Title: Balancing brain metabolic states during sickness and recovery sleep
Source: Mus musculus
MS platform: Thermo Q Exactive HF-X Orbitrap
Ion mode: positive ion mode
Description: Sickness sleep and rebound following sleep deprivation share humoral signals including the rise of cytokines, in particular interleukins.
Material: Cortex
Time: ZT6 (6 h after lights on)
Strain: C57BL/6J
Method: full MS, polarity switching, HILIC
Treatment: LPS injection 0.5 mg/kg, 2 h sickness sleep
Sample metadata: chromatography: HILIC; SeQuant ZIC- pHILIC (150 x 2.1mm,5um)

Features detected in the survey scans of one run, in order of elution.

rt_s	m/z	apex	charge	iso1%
990	176.967	4.0e5	-	-
990	702.704	3.4e5	-	-
991	428.847	3.2e6	-	-
991	642.766	9.0e5	-	-
991	488.784	8.1e5	-	-
991	430.844	4.0e5	-	-
991	468.800	3.8e5	-	-
992	450.828	1.2e6	-	-
992	664.748	4.9e5	-	-
992	818.730	3.3e5	-	-
994	114.066	2.8e6	-	-
994	236.909	2.6e6	-	-
994	604.810	1.1e6	-	-
994	176.974	9.6e5	-	-
994	216.925	9.3e5	-	-
994	626.792	7.7e5	-	-
994	176.977	5.4e5	-	-
994	780.774	4.1e5	-	-
994	472.810	3.4e5	-	-
995	390.891	2.8e6	-	-
995	802.757	4.0e5	-	-
995	258.891	3.7e5	-	-
996	412.872	2.1e6	-	-
996	434.855	5.4e5	-	-
996	610.818	3.9e5	-	-
997	566.854	1.3e6	-	-
997	212.090	3.5e5	-	-
998	588.836	1.3e6	-	-
998	124.087	9.5e5	-	-
999	122.081	2.8e6	-	-
999	152.128	1.4e6	-	-
999	764.801	5.7e5	-	-
999	176.951	5.2e5	-	-
1000	104.071	4.6e6	1	5
1003	396.899	8.9e5	-	-
1003	124.087	8.5e5	-	-
1003	742.818	8.4e5	-	-
1003	220.935	7.8e5	-	-
1003	176.967	5.6e5	-	-
1003	940.764	3.0e5	-	-
1004	135.101	2.5e6	-	-
1004	590.800	2.7e5	-	-
1005	194.001	5.0e5	-	-
1006	176.967	6.2e5	-	-
1007	118.086	6.1e6	-	-
1007	176.989	5.5e5	-	-
1007	212.089	4.7e5	-	-
1008	104.070	4.4e6	-	-
1008	213.095	2.7e5	-	-
1009	572.862	7.3e5	-	-
1012	176.990	5.9e5	-	-
1014	124.097	2.3e6	1	6
1014	308.091	8.7e5	-	-
1015	194.001	5.9e5	-	-
1015	176.978	3.2e5	-	-
1016	122.081	2.7e6	-	-
1016	158.961	2.4e6	-	-
1016	135.101	2.3e6	-	-
1016	748.828	3.0e5	-	-
1017	176.976	7.7e5	1	10
1020	104.071	4.4e6	-	-
1020	212.089	3.6e5	-	-
1021	176.967	6.1e5	-	-
1022	374.917	4.2e6	-	-
1022	158.961	2.5e6	-	-
1022	726.846	9.1e5	-	-
1024	132.077	1.6e6	-	-
1025	176.966	6.4e5	-	-
1025	212.121	3.6e5	-	-
1026	122.081	3.1e6	-	-
1026	132.102	2.8e6	1	7
1026	98.984	1.1e6	-	-
1027	194.084	5.0e6	-	-
1027	104.071	4.9e6	-	-
1027	217.998	3.2e6	-	-
1027	114.066	3.1e6	-	-
1027	171.113	3.0e6	-	-
1027	135.102	2.7e6	-	-
1027	152.128	1.4e6	-	-
1027	124.087	1.1e6	-	-
1027	147.076	3.1e5	-	-
1030	176.974	1.4e6	-	-
1030	902.810	3.2e5	-	-
1031	280.993	7.6e5	1	18
1032	124.087	8.3e5	-	-
1032	574.826	3.3e5	-	-
1033	86.060	1.3e6	-	-
1034	214.927	4.0e6	-	-
1034	177.975	8.8e5	-	-
1035	550.881	2.7e6	-	-
1035	132.102	2.3e6	-	-
1035	136.062	1.4e6	-	-
1035	178.975	9.9e5	-	-
1035	352.947	2.9e5	-	-
1038	352.922	3.3e5	-	-
1039	176.967	6.5e5	-	-
1039	212.089	4.0e5	-	-
1040	104.071	4.5e6	-	-
1040	135.102	2.3e6	-	-
1040	124.087	7.8e5	-	-
1042	132.102	2.1e6	-	-
1047	176.967	6.4e5	-	-
1047	212.089	4.3e5	-	-
1049	176.990	6.7e5	-	-
1052	352.947	3.6e5	-	-
1053	98.984	1.1e6	-	-
1053	176.991	5.8e5	-	-
1058	158.961	2.7e6	-	-
1058	176.967	6.4e5	-	-
1058	352.923	3.6e5	-	-
1061	132.102	2.2e6	-	-
1061	199.987	9.8e5	-	-
1061	176.965	3.6e5	-	-
1061	119.085	2.8e5	-	-
1062	212.089	4.4e5	-	-
1065	880.826	7.3e5	-	-
1065	904.771	4.1e5	-	-
1068	143.107	1.5e6	-	-
1069	135.102	2.6e6	-	-
1070	119.085	2.7e5	-	-
1071	104.071	4.5e6	-	-
1071	132.102	2.3e6	-	-
1073	130.050	2.6e6	-	-
1073	98.984	1.0e6	-	-
1075	196.002	4.7e5	-	-
1076	176.976	7.2e5	-	-
1076	212.101	5.5e5	-	-
1076	352.948	3.6e5	-	-
1078	118.086	6.2e6	-	-
1078	122.081	2.5e6	-	-
1078	136.062	1.4e6	-	-
1079	176.975	7.9e5	-	-
1079	212.100	5.8e5	-	-
1079	176.977	4.2e5	-	-
1082	132.102	2.0e6	-	-
1082	98.984	1.0e6	-	-
1083	212.089	4.4e5	-	-
1084	176.965	3.5e5	-	-
1085	124.097	2.2e6	-	-
1085	354.939	9.9e5	-	-
1086	194.085	4.6e6	-	-
1086	148.060	3.1e5	-	-
1087	122.081	2.6e6	-	-
1087	904.784	2.8e5	-	-
1088	104.071	4.3e6	-	-
1088	119.085	3.4e5	-	-
1089	130.050	2.7e6	-	-
1089	129.091	1.1e6	-	-
1089	176.967	5.0e5	-	-
1091	176.990	6.4e5	-	-
1091	176.967	6.2e5	-	-
1091	374.905	4.5e5	1	17
1092	194.001	5.5e5	-	-
1092	88.233	3.2e5	-	-
1093	124.097	2.4e6	-	-
1094	135.102	2.8e6	-	-
1094	728.806	5.3e5	1	12
1094	176.951	4.2e5	-	-
1094	195.001	3.9e5	-	-
1095	98.984	1.2e6	-	-
1095	212.089	4.5e5	-	-
1095	536.884	4.1e5	-	-
1096	119.086	3.0e5	-	-
1100	194.085	4.9e6	1	8
1100	104.071	4.5e6	-	-
1100	217.998	3.0e6	-	-
1100	171.113	3.0e6	-	-
1100	132.102	2.3e6	-	-
1101	529.902	3.5e5	-	-
1102	158.961	2.8e6	-	-
1102	130.050	2.5e6	-	-
1102	124.097	2.3e6	-	-
1102	530.903	3.2e5	-	-
1102	726.831	2.8e5	-	-
1103	552.844	1.6e6	-	-
1103	136.022	1.4e6	-	-
1103	212.090	5.2e5	-	-
1104	135.102	2.8e6	-	-
1104	86.060	1.1e6	-	-
1104	212.119	4.3e5	-	-
1105	98.984	1.0e6	-	-
1105	176.990	6.5e5	-	-
1106	111.080	4.1e5	-	-
1107	213.095	4.0e5	-	-
1111	124.097	2.3e6	1	5
1111	212.089	4.6e5	-	-
1112	114.066	2.8e6	-	-
1112	415.931	2.7e5	-	-
1114	194.084	4.5e6	-	-
1114	136.062	1.5e6	-	-
1117	217.180	3.2e5	-	-
1119	122.081	2.5e6	-	-
1119	704.862	2.0e6	-	-
1119	392.915	3.3e5	-	-
1120	550.868	8.7e5	-	-
1121	352.923	3.6e5	-	-
1121	193.992	3.1e5	-	-
1122	135.101	2.7e6	-	-
1123	86.060	1.3e6	-	-
1123	98.984	1.1e6	-	-
1123	176.952	6.5e5	-	-
1123	88.232	4.2e5	-	-
1123	176.989	3.3e5	-	-
1124	130.050	2.4e6	-	-
1124	728.823	6.1e5	-	-
1124	352.923	3.9e5	-	-
1126	257.977	4.4e5	-	-
1127	124.097	2.4e6	-	-
1127	235.966	1.5e6	-	-
1127	352.925	2.7e5	-	-
1128	152.128	1.6e6	-	-
1128	176.967	6.7e5	-	-
1128	129.127	3.6e5	-	-
1129	171.113	3.0e6	-	-
1130	135.102	2.8e6	-	-
1132	239.139	3.1e6	-	-
1132	132.102	2.1e6	-	-
1133	904.784	2.9e5	-	-
1135	114.066	2.8e6	-	-
1135	158.961	2.6e6	-	-
1135	552.857	1.4e6	1	6
1135	98.984	1.0e6	-	-
1135	259.966	6.7e5	-	-
1136	376.893	1.2e6	-	-
1137	369.961	8.3e5	-	-
1138	394.891	8.4e5	-	-
1138	176.967	6.8e5	-	-
1138	393.920	4.4e5	-	-
1139	194.085	5.1e6	-	-
1139	104.071	4.4e6	-	-
1139	114.066	2.7e6	-	-
1139	122.081	2.6e6	-	-
1139	124.097	2.4e6	-	-
1139	176.991	4.4e5	-	-
1140	176.968	4.4e5	-	-
1141	212.090	4.2e5	-	-
1141	411.917	4.0e5	-	-
1141	220.182	3.7e5	-	-
1141	113.060	3.5e5	-	-
1144	86.060	1.1e6	-	-
1144	119.040	4.1e5	-	-
1144	398.875	2.7e5	-	-
1145	123.040	4.5e5	-	-
1145	253.964	3.8e5	-	-
1146	135.102	2.8e6	-	-
1147	236.938	4.5e5	-	-
1147	212.070	3.4e5	-	-
1148	143.040	4.4e5	-	-
1149	416.873	3.6e5	-	-
1150	254.948	7.0e5	-	-
1152	220.935	8.2e5	-	-
1152	396.899	4.7e5	-	-
1153	122.081	2.6e6	-	-
1153	271.975	3.3e5	-	-
1154	223.064	1.1e6	-	-
1154	161.096	7.1e5	-	-
1156	276.930	5.9e5	-	-
1156	236.909	2.7e5	-	-
1157	228.196	1.2e6	1	14
1157	194.118	5.8e5	-	-
1157	220.133	3.6e5	-	-
1157	201.148	3.3e5	-	-
1157	310.201	2.8e5	-	-
1158	276.196	6.2e6	1	16
1158	327.253	4.7e6	1	18
1158	488.394	4.2e6	1	27
1158	234.185	7.3e5	1	17
1158	228.232	7.0e5	-	-
1158	419.315	5.5e5	1	33
1158	282.279	5.2e5	-	-
1158	275.175	4.4e5	-	-
1158	284.295	3.9e5	-	-
1158	256.263	3.9e5	-	-
1158	383.217	3.7e5	-	-
1158	194.154	2.7e5	-	-
1160	355.284	5.8e6	1	18
1160	132.102	2.9e6	-	-
1160	663.453	2.0e6	1	46
1160	247.180	2.0e6	1	12
1160	647.458	1.9e6	1	49
1160	233.190	1.8e6	1	15
1160	383.315	1.6e6	1	25
1160	572.488	1.4e6	1	30
1160	224.201	8.8e5	1	13
1160	250.180	8.0e5	1	15
1160	191.086	6.9e5	-	-
1160	249.196	5.7e5	-	-
1160	680.480	5.3e5	1	47
1160	200.201	5.1e5	-	-
1160	310.310	4.8e5	-	-
1160	172.170	4.5e5	-	-
1160	537.355	3.9e5	1	28
1160	186.185	3.9e5	-	-
1160	321.315	3.6e5	-	-
1160	222.185	3.5e5	-	-
1160	205.159	3.1e5	-	-
1160	521.381	3.1e5	-	-
1160	447.347	3.1e5	1	44
1160	209.190	3.1e5	-	-
1160	565.386	2.9e5	1	40
1160	210.185	2.9e5	-	-
1161	128.107	3.4e6	-	-
1161	219.047	4.7e5	-	-
1161	191.143	3.3e5	-	-
1162	236.074	3.7e5	-	-
1163	144.982	2.0e6	-	-
1163	250.988	1.1e6	-	-
1163	146.980	9.5e5	-	-
1163	268.014	3.3e5	-	-
1164	122.096	5.9e5	-	-
1164	311.164	2.7e5	-	-
1170	195.113	4.9e5	-	-
1171	128.107	4.9e6	-	-
1174	128.107	5.0e6	-	-
1174	194.085	2.2e6	-	-
1176	135.102	2.7e6	-	-
1177	124.087	2.5e6	-	-
1178	104.071	2.6e6	-	-
1186	135.102	2.8e6	-	-
1186	202.180	4.6e5	1	15
1191	876.801	3.7e5	-	-
1192	902.816	1.3e6	1	65
1197	124.087	3.6e6	-	-
1197	135.102	2.8e6	-	-
1197	877.804	2.8e5	1	29
1203	128.107	4.2e6	-	-
1204	194.085	1.6e6	-	-
1207	176.055	1.7e6	1	6
1207	98.071	5.6e5	-	-
1207	112.087	5.3e5	-	-
1207	110.071	3.8e5	-	-
1207	122.071	2.8e5	-	-
1210	85.076	1.8e6	-	-
1210	194.085	1.6e6	-	-
1211	128.107	5.3e6	-	-
1211	124.087	4.8e6	-	-
1217	112.087	4.3e5	-	-
1217	110.071	3.1e5	-	-
1217	85.076	2.9e5	-	-
1219	194.085	1.4e6	-	-
1226	124.087	4.8e6	-	-
1232	128.107	6.2e6	-	-
1233	112.087	3.9e5	-	-
1237	85.076	1.8e6	-	-
1237	103.087	5.7e5	-	-
1237	99.055	4.0e5	-	-
1242	114.066	2.5e6	-	-
1252	239.139	4.0e6	-	-
1252	112.087	6.6e5	-	-
1252	85.076	6.5e5	-	-
1256	85.076	3.4e6	-	-
1256	103.087	8.4e5	-	-
1256	84.056	6.1e5	-	-
1256	76.039	3.7e5	-	-
1256	128.118	3.1e5	-	-
1257	83.060	1.7e6	-	-
1257	110.071	6.3e5	-	-
1257	99.055	5.5e5	-	-
1262	98.071	1.3e6	-	-
1262	140.082	8.0e5	-	-
1262	112.087	7.0e5	-	-
1262	122.071	6.2e5	-	-
1262	137.082	5.3e5	-	-
1262	179.093	4.3e5	-	-
1262	97.076	4.0e5	-	-
1262	136.087	3.9e5	-	-
1262	152.082	3.8e5	-	-
1262	123.066	3.6e5	-	-
1262	126.066	3.5e5	-	-
1262	165.077	3.3e5	-	-
1262	149.082	3.1e5	-	-
1265	239.139	4.2e6	-	-
1268	125.071	3.5e6	-	-
1268	85.076	2.5e6	-	-
1268	104.071	1.9e6	-	-
1268	103.087	6.1e5	-	-
1272	239.139	4.3e6	-	-
1273	140.082	4.8e5	-	-
1273	179.093	3.0e5	-	-
1274	85.076	2.5e6	-	-
1274	98.071	8.8e5	-	-
1274	113.071	6.9e5	-	-
1274	103.087	6.1e5	-	-
1276	112.087	8.4e5	-	-
1276	110.071	7.9e5	-	-
1276	126.103	5.2e5	-	-
1276	122.071	5.1e5	-	-
1276	97.076	4.4e5	-	-
1276	151.098	3.4e5	-	-
1276	137.082	2.9e5	-	-
1279	239.139	4.6e6	-	-
1285	85.076	1.6e6	-	-
1286	98.071	1.2e6	-	-
1286	140.082	7.7e5	-	-
1286	110.071	6.7e5	-	-
1286	112.087	6.6e5	-	-
1286	137.082	4.9e5	-	-
1286	97.076	4.3e5	-	-
1286	179.093	3.4e5	-	-
1286	163.098	3.2e5	-	-
